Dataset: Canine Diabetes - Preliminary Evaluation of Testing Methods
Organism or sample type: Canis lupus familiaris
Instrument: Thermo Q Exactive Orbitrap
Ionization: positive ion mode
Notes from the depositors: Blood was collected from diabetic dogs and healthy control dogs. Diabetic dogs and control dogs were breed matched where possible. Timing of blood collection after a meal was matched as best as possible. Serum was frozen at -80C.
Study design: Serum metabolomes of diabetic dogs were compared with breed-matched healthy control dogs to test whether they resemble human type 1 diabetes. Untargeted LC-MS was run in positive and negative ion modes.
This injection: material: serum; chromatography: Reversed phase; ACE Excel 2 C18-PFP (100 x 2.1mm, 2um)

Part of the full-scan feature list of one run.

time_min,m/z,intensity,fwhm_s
2.29,207.0171,2.6e6,5
2.29,124.0278,2.4e6,4
2.29,105.0546,2.3e6,4
2.29,149.0183,1.9e6,4
2.29,133.5348,1.8e6,4
2.29,293.0536,1.6e6,4
2.29,233.0594,1.4e6,4
2.30,153.5464,1.4e6,4
2.32,122.0362,6.0e6,7
2.32,110.5282,4.1e6,7
2.36,88.0231,1.9e6,5
2.37,184.1075,2.3e6,2
2.38,142.1644,1.7e7,2
2.38,141.1579,1.8e6,2
2.40,133.0990,5.8e6,6
2.40,132.1017,1.5e9,7
2.40,86.0963,9.6e7,7
2.40,154.0835,1.9e7,7
2.40,153.0402,3.9e6,4
2.41,263.1957,1.6e6,5
2.42,138.1216,1.3e7,7
2.43,79.0178,2.3e6,3
2.43,134.1052,5.3e6,8
2.44,132.1396,4.5e6,3
2.46,166.0719,1.5e6,5
2.56,141.9584,5.2e6,229
2.62,294.1539,1.5e6,6
2.79,258.1078,3.8e6,5
2.80,126.0660,1.5e6,5
2.82,139.0501,2.9e6,4
2.85,162.0580,2.6e6,4
2.93,294.1539,2.2e6,5
2.94,188.1277,2.5e7,6
2.94,130.0861,2.0e6,6
2.95,189.1310,2.5e6,6
3.33,204.0626,5.3e6,3
3.34,136.0755,6.0e6,5
3.34,182.0808,1.1e8,4
3.34,165.0543,9.9e6,4
3.34,188.1007,7.5e6,4
3.38,140.0680,1.5e6,87
3.50,159.9688,3.2e6,205
3.67,204.1338,1.4e6,5
3.70,147.0471,2.6e6,5
3.70,164.0736,1.8e6,5
4.31,88.0231,2.8e6,200
4.35,204.1226,1.5e8,11
4.36,79.0179,3.6e6,215
4.70,143.9966,2.4e6,234
5.25,102.9702,2.9e6,190
5.25,84.9597,1.7e6,194
5.85,229.1541,8.5e6,4
5.88,198.2087,2.9e7,4
5.88,182.9848,2.9e6,71
5.88,395.4099,2.3e6,5
5.89,132.4750,1.5e7,4
5.93,129.0440,2.9e6,5
5.96,202.1796,2.6e6,2
5.97,174.1234,2.6e6,3
5.99,188.1277,2.1e6,2
6.06,99.5311,7.5e6,134
6.06,188.0662,3.8e7,4
6.06,172.0713,2.4e6,5
6.07,190.0817,1.7e6,5
6.07,291.0691,2.8e6,4
6.08,248.1486,4.6e6,2
6.08,83.0603,4.5e6,5
6.08,137.0456,5.6e7,3
6.08,269.0873,3.1e7,3
6.10,234.1152,2.5e6,3
6.12,142.1224,1.5e6,3
6.20,125.9861,4.3e6,353
6.22,284.0981,8.4e6,2
6.22,131.0490,3.2e6,3
6.22,152.0564,2.9e6,2
6.22,103.0539,2.3e6,4
6.22,166.0859,7.2e8,3
6.22,120.0806,1.0e8,3
6.22,172.1057,2.7e7,3
6.22,149.0594,4.4e6,3
6.22,126.1006,3.0e6,3
6.22,306.0799,4.5e6,2
6.23,188.0676,4.7e6,3
6.23,83.0603,6.7e6,6
6.25,79.0178,1.6e6,29
6.34,140.0452,1.7e7,2
6.34,256.0920,2.3e6,2
6.34,278.0740,1.7e6,3
6.38,212.0912,2.0e6,2
6.39,212.1276,1.6e6,3
6.47,209.0915,6.3e6,2
6.48,202.1433,5.1e7,2
6.48,144.1017,2.9e6,2
6.56,252.1223,1.6e6,2
6.61,171.1124,2.1e6,3
6.61,220.1174,1.4e6,2
6.64,217.1041,7.4e6,2
6.64,195.1222,6.3e6,2
6.64,240.1798,2.0e6,2
6.66,182.1172,1.7e6,2
6.67,218.1381,1.3e7,2
6.71,146.1173,2.0e7,2
6.71,111.0803,1.5e6,2
6.71,83.0603,6.1e6,3
6.72,202.1433,1.1e8,2
6.72,144.1017,4.8e6,2
6.72,224.1251,2.9e6,2
6.78,81.5205,4.9e6,37
6.81,135.1013,2.4e6,2
6.81,157.0833,1.7e6,2
6.83,189.1018,2.7e6,2
6.84,160.0754,1.2e7,2
6.85,177.1017,1.3e7,2
6.86,173.0683,2.0e6,3
6.86,172.0713,2.9e8,2
6.86,83.0603,8.7e6,4
6.86,128.0452,4.2e6,2
6.86,156.0765,2.4e6,3
6.86,174.0867,1.4e6,4
6.87,214.1433,2.1e6,2
6.88,207.0872,2.6e6,2
6.89,142.0973,1.9e6,4
6.90,348.1028,2.5e6,2
6.92,81.5204,5.3e6,2
6.93,229.0690,1.9e6,2
6.97,81.5205,5.4e6,5
7.06,239.1482,4.0e6,2
7.06,261.1301,3.4e6,2
7.06,256.1747,2.8e6,2
7.06,114.0912,4.4e6,4
7.06,214.1432,2.6e6,2
7.07,210.0756,6.4e6,2
7.07,165.5414,1.5e6,2
7.09,81.5204,5.5e6,5
7.09,160.0965,5.4e6,2
7.12,81.5205,5.7e6,3
7.12,196.1328,2.7e6,2
7.15,261.1438,1.8e6,2
7.16,81.5204,5.9e6,1
7.20,81.5204,6.0e6,2
7.22,81.5204,6.1e6,1
7.23,90.5258,2.1e7,261
7.23,98.5120,4.6e6,285
7.26,155.0699,2.9e6,2
7.26,339.1290,1.4e6,2
7.28,158.1172,2.9e6,2
7.31,144.1380,5.2e6,2
7.31,305.1561,2.4e6,2
7.32,300.2008,5.4e6,2
7.32,283.1743,2.2e6,2
7.33,150.1274,2.2e6,4
7.33,261.1437,7.7e6,2
7.37,302.1953,2.1e6,2
7.38,236.1275,1.4e7,2
7.43,202.0857,1.8e6,2
7.44,232.1537,2.6e6,2
7.48,215.0844,2.5e6,2
7.51,81.5204,7.3e6,9
7.51,171.0988,2.5e6,9
7.52,344.2270,4.0e6,2
7.56,155.0699,2.8e6,2
7.57,210.1483,1.9e7,2
7.57,247.1434,3.7e6,2
7.57,149.1170,1.8e6,10
7.58,81.5204,7.3e6,7
7.61,140.0679,1.8e6,2
7.61,254.1743,1.7e6,2
7.61,125.0490,1.4e6,2
7.62,129.0907,7.1e6,2
7.63,208.1152,9.2e7,2
7.63,191.0889,2.1e7,2
7.63,111.0803,4.3e6,2
7.63,118.0860,3.6e6,3
7.63,207.1094,1.7e6,2
7.63,230.0972,1.5e6,2
7.63,205.0968,4.3e8,2
7.63,188.0702,1.1e8,2
7.63,83.0603,1.4e7,3
7.63,227.0784,6.8e6,2
7.63,409.1860,3.4e6,2
7.63,159.0913,2.8e6,2
7.63,130.0646,2.5e6,2
7.63,146.0598,2.0e6,2
7.63,132.0809,1.4e6,2
7.64,111.0390,9.4e6,4
7.65,140.0679,1.7e6,6
7.68,190.0494,6.7e6,2
7.68,91.0273,1.5e6,226
7.69,388.2531,2.3e6,2
7.75,295.1280,1.5e6,2
7.77,138.0911,1.6e6,3
7.87,198.1060,2.1e7,2
7.96,192.1047,3.3e6,2
7.99,246.1693,1.5e6,2
8.02,229.0999,3.1e6,2
8.04,147.5596,2.0e6,2
8.04,174.1121,9.2e6,2
8.04,128.1067,3.1e6,2
8.04,156.1016,1.5e6,2
8.08,275.1381,4.3e6,2
8.10,220.1153,5.7e6,2
8.10,144.0804,1.6e6,2
8.10,217.0966,2.0e7,2
8.11,224.1638,1.0e7,2
8.11,246.1692,2.6e6,2
8.23,174.1121,5.7e7,2
8.23,128.1068,9.0e6,2
8.23,147.5596,8.2e6,2
8.23,132.1017,7.4e6,2
8.23,156.1016,7.3e6,2
8.23,168.0728,3.6e6,2
8.23,156.5649,2.6e6,2
8.23,86.0963,2.2e6,2
8.23,224.1638,1.1e7,2
8.23,234.1309,1.7e6,2
8.27,194.0807,5.2e6,2
8.27,157.5439,1.4e6,2
8.45,206.0840,5.3e6,2
8.45,163.5455,1.6e6,2
8.51,134.0445,1.5e7,2
8.51,178.0342,2.9e6,2
8.51,149.5207,6.2e6,2
8.67,212.1176,5.9e6,2
8.68,167.0828,1.9e7,2
8.68,189.0646,1.8e6,2
8.76,163.1325,1.3e7,3
8.76,185.1143,1.2e7,3
8.76,258.1481,1.7e6,2
8.76,107.0701,1.6e6,3
8.77,208.0962,2.1e6,2
8.77,180.1590,1.6e6,3
8.91,239.0883,2.3e6,3
8.99,81.5204,1.0e7,226
8.99,102.5352,5.6e6,279
8.99,104.0300,1.6e6,227
9.19,89.5066,1.4e6,2
9.20,352.1646,3.3e6,2
9.22,155.0594,1.9e6,2
9.27,167.0124,5.6e6,309
9.31,171.1488,2.8e6,2
9.34,191.1273,3.6e6,3
9.35,213.1091,3.2e6,3
9.35,220.1359,2.4e6,2
9.58,89.5066,1.4e6,4
9.60,89.5066,1.4e6,2
9.62,89.5066,1.4e6,2
9.63,102.0338,6.3e7,277
9.69,89.5066,1.5e6,2
9.79,286.2004,2.1e6,2
9.88,89.5066,1.4e6,2
9.99,153.0256,3.3e6,3
10.00,151.5440,1.9e6,3
10.00,182.0808,9.5e7,2
10.00,83.0604,1.3e7,3
10.00,173.5389,1.2e7,3
10.00,226.0704,9.6e6,2
10.00,165.0544,7.2e6,2
10.00,136.0755,5.7e6,2
10.00,180.0653,3.5e6,2
10.00,162.0309,1.9e6,2
10.00,245.0438,1.8e6,2
10.13,94.0450,1.7e6,292
10.54,244.1900,3.1e6,2
10.87,130.0861,1.6e7,2
10.87,132.1016,9.8e6,2
10.87,176.0913,6.9e6,2
10.87,147.0676,2.4e6,2
10.87,126.5544,2.3e6,2
10.94,140.0679,1.5e6,12
10.94,331.2468,4.1e6,2
10.94,295.2259,1.6e6,2
10.94,226.1269,1.6e6,2
11.07,331.2468,6.0e6,2
11.12,163.1114,5.5e6,2
11.21,122.5469,8.7e6,246
11.30,228.1952,1.0e7,15
11.30,250.1770,7.9e6,15
11.32,158.1536,1.7e6,2
11.42,166.0859,6.3e7,2
11.42,120.0806,9.3e6,2
11.42,165.5415,7.4e6,2
11.42,210.0755,5.4e6,2
11.42,164.0703,2.1e6,2
11.42,145.0282,1.9e6,2
11.42,143.5466,1.5e6,2
11.44,279.0925,3.3e6,2
11.44,305.1486,2.8e6,2
11.45,249.0862,3.0e7,2
11.45,205.0967,2.4e7,2
11.45,188.0701,7.3e6,2
11.45,185.0468,3.1e6,2
11.45,164.5336,1.9e6,2
11.60,306.2629,1.1e7,3
11.60,289.2365,1.6e6,2
11.65,331.2468,4.4e6,4
11.79,309.1299,1.9e6,2
12.05,274.2731,6.0e6,2
12.16,311.1843,1.8e6,2
12.52,393.2848,1.3e7,2
12.52,376.2581,8.1e6,2
12.52,398.2401,6.6e6,3
12.52,421.3161,1.8e6,3
12.75,295.1895,5.6e6,2
12.95,299.2571,1.8e6,2
12.95,140.0679,1.4e6,29
12.97,520.3388,3.3e6,3
13.01,81.5204,2.7e6,9
13.03,478.2918,2.1e6,2
13.08,110.0202,1.2e7,190
13.11,544.3385,4.3e6,3
13.12,520.3386,2.0e7,3
13.12,288.6325,2.2e6,3
13.12,279.6462,2.1e6,3
13.12,542.3205,1.7e6,3
13.16,81.5204,2.5e6,8
13.18,89.5066,1.4e6,4
13.18,183.0801,2.4e6,3
13.25,111.5217,3.4e6,74
13.26,81.5204,2.2e6,2
13.36,496.3385,2.2e6,3
13.38,195.1011,1.2e7,3
13.40,111.5217,3.7e6,7
13.49,111.5217,3.8e6,3
13.55,496.3386,2.1e7,3
13.55,518.3207,1.6e6,3
13.59,399.2495,7.4e6,2
13.59,421.2314,2.3e6,2
13.60,111.5217,3.5e6,8
13.62,81.5204,1.4e6,5
13.66,111.5217,3.5e6,1
13.71,111.5217,3.8e6,3
13.74,522.3543,6.4e6,4
13.79,111.5217,3.7e6,5
13.81,111.5217,3.6e6,1
13.84,109.5217,4.9e6,276
13.84,111.5217,3.9e6,3
13.89,111.5217,3.8e6,1
13.92,111.5217,4.0e6,2
13.96,111.5217,3.9e6,1
13.99,111.5217,3.9e6,1
14.00,111.5216,3.8e6,1
14.05,111.5217,3.9e6,3
14.07,111.5217,3.7e6,1
14.15,111.5217,4.0e6,5
14.18,294.2055,1.8e6,2
14.18,221.1166,2.6e6,2
14.19,111.5217,4.1e6,4
14.19,235.1685,2.3e6,2
14.26,111.5217,4.1e6,2
14.28,111.5217,4.0e6,2
14.31,111.5217,4.1e6,1
14.36,111.5217,4.1e6,4
14.41,111.5217,3.8e6,2
14.44,524.3698,3.1e6,4
14.47,482.3231,1.7e6,2
14.52,111.5217,4.3e6,6
14.63,524.3697,3.0e7,4
14.71,279.1582,3.6e6,2
14.71,149.0229,1.5e6,2
14.75,330.3355,2.5e6,4
14.94,782.5676,3.3e6,120
14.95,242.2835,2.6e8,5
14.95,783.5710,1.7e6,116
14.96,83.0603,2.5e7,12
14.98,808.5832,3.1e6,146
15.12,85.0759,2.0e6,1
15.31,85.0759,1.8e6,1
15.46,811.6021,5.8e6,137
15.48,85.0759,1.6e6,1
15.59,111.5217,4.8e6,70
15.67,812.6058,1.8e6,137
15.70,111.5216,5.0e6,2
15.80,111.5217,5.2e6,8
15.85,85.0759,1.4e6,1
15.87,111.5217,4.9e6,6
15.91,369.3504,3.4e6,93
15.93,434.2286,3.7e6,77
15.94,85.0759,1.8e6,1
15.97,111.5216,4.8e6,1
15.97,111.0202,6.3e7,258
15.97,112.0176,2.5e7,254
15.97,113.0163,3.7e6,252
16.09,85.0759,2.1e6,1
16.09,111.5217,4.9e6,6
16.09,91.5044,2.0e6,183
16.14,85.0759,1.5e6,1
16.15,111.5217,4.8e6,1
16.15,112.5192,2.4e6,233
16.17,85.0759,1.4e6,1
16.21,85.0759,1.8e6,1
16.22,810.5985,1.2e7,137
16.22,337.1660,3.4e6,4
16.22,832.5806,2.8e6,4
16.24,85.0759,1.8e6,2
16.25,111.5217,5.0e6,9
16.27,90.5066,5.3e6,233
16.32,111.5217,4.9e6,1
16.34,111.5217,4.9e6,1
16.34,99.5122,2.3e6,276
16.38,111.5217,4.9e6,2
